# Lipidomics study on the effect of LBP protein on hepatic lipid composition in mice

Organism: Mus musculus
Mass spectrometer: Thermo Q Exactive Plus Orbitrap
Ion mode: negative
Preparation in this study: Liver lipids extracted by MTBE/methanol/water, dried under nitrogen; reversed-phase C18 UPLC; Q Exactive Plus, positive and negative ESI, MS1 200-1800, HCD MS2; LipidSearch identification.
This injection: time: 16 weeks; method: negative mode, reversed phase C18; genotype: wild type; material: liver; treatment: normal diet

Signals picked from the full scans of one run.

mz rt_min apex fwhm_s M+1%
322.8915 14.86 3.7e4 67 -
698.7934 14.86 3.6e4 19 -
482.8716 14.86 3.6e4 22 -
228.1585 14.88 5.6e4 119 -
527.8674 14.88 4.4e4 53 -
479.8654 14.88 4.0e4 33 -
493.2385 14.88 3.9e4 24 -
324.8482 14.88 3.7e4 22 -
298.8852 14.91 6.4e4 93 -
215.0270 14.91 4.1e4 20 -
772.7976 14.91 4.1e4 78 -
333.9358 14.93 1.0e5 101 -
587.2361 14.93 4.2e4 56 -
794.6177 14.95 2.1e5 6 68
265.9488 14.95 5.7e4 193 -
740.8424 14.95 4.4e4 30 -
515.8923 14.95 4.3e4 18 -
686.8328 14.95 4.2e4 27 -
225.1476 14.95 3.6e4 50 -
376.9008 14.98 9.9e4 196 -
292.0426 15.02 4.1e4 23 -
253.1426 15.02 3.8e4 19 -
459.8810 15.04 4.4e4 20 -
526.8646 15.04 3.9e4 22 -
630.8092 15.04 3.9e4 14 -
299.9584 15.04 3.7e4 15 -
214.9511 15.06 5.7e4 23 -
392.8533 15.06 5.6e4 53 -
244.8863 15.06 5.4e4 149 -
282.2500 15.06 4.1e4 14 -
562.8210 15.06 4.0e4 27 -
708.6469 15.09 1.2e5 7 -
698.6181 15.09 7.3e4 12 -
214.9923 15.09 5.5e4 27 -
458.8634 15.09 4.9e4 134 -
561.8371 15.09 3.7e4 44 -
401.9229 15.11 9.6e4 95 -
434.8594 15.11 6.3e4 109 -
602.8140 15.11 4.7e4 57 -
394.8502 15.11 4.7e4 56 -
476.7943 15.11 4.0e4 109 -
332.8577 15.11 3.8e4 10 -
696.6469 15.13 1.7e5 6 46
848.5943 15.16 5.1e4 7 -
1495.9486 15.16 4.3e4 12 -
215.0236 15.18 5.2e4 16 -
682.8183 15.18 4.4e4 23 -
618.8468 15.18 3.8e4 18 -
470.8692 15.20 5.4e4 193 -
374.8305 15.20 3.7e4 34 -
537.0939 15.22 4.4e4 104 -
456.8103 15.22 3.6e4 72 -
708.6468 15.25 1.2e5 5 51
438.8710 15.25 4.5e4 27 -
323.9069 15.25 4.4e4 59 -
327.2518 15.25 3.9e4 52 -
571.8657 15.27 6.0e4 65 -
396.8480 15.27 4.4e4 18 -
283.2258 15.27 3.8e4 145 -
1395.9233 15.29 1.0e5 8 66
1092.2988 15.29 4.7e4 82 -
229.1788 15.32 3.9e4 48 -
1511.9092 15.34 8.7e4 5 93
324.2520 15.34 4.4e4 62 -
312.8735 15.34 4.3e4 10 -
1443.9221 15.36 2.2e5 8 97
272.8334 15.36 5.8e4 93 -
215.1633 15.36 5.1e4 26 -
292.0426 15.38 5.0e4 17 -
203.0906 15.38 4.0e4 40 -
887.5248 15.41 9.6e4 15 -
1674.9006 15.41 7.1e4 7 -
1742.8897 15.41 5.9e4 7 -
215.0669 15.41 5.5e4 16 -
700.4773 15.41 4.8e4 38 -
230.0472 15.41 4.5e4 96 -
218.9808 15.41 4.1e4 25 -
270.7989 15.41 4.0e4 10 -
284.1928 15.41 4.0e4 36 -
237.8692 15.41 3.9e4 15 -
257.8172 15.41 3.7e4 12 -
229.9354 15.41 3.6e4 82 -
260.7699 15.43 2.3e5 8 -
356.7001 15.43 1.8e5 6 -
446.6371 15.43 1.8e5 8 -
1605.9132 15.43 1.6e5 7 82
448.6359 15.43 1.4e5 6 -
1527.8936 15.43 9.2e4 6 87
1615.8661 15.43 6.9e4 6 -
390.9036 15.43 5.7e4 16 -
807.6200 15.43 5.1e4 8 -
362.7338 15.43 5.1e4 59 -
1554.9089 15.43 5.0e4 7 -
1595.8782 15.43 5.0e4 6 -
282.2499 15.43 4.9e4 33 -
299.2206 15.43 4.4e4 123 -
878.6600 15.43 4.3e4 7 -
262.1359 15.43 4.3e4 123 -
281.2101 15.43 4.1e4 56 -
214.9527 15.43 4.1e4 8 -
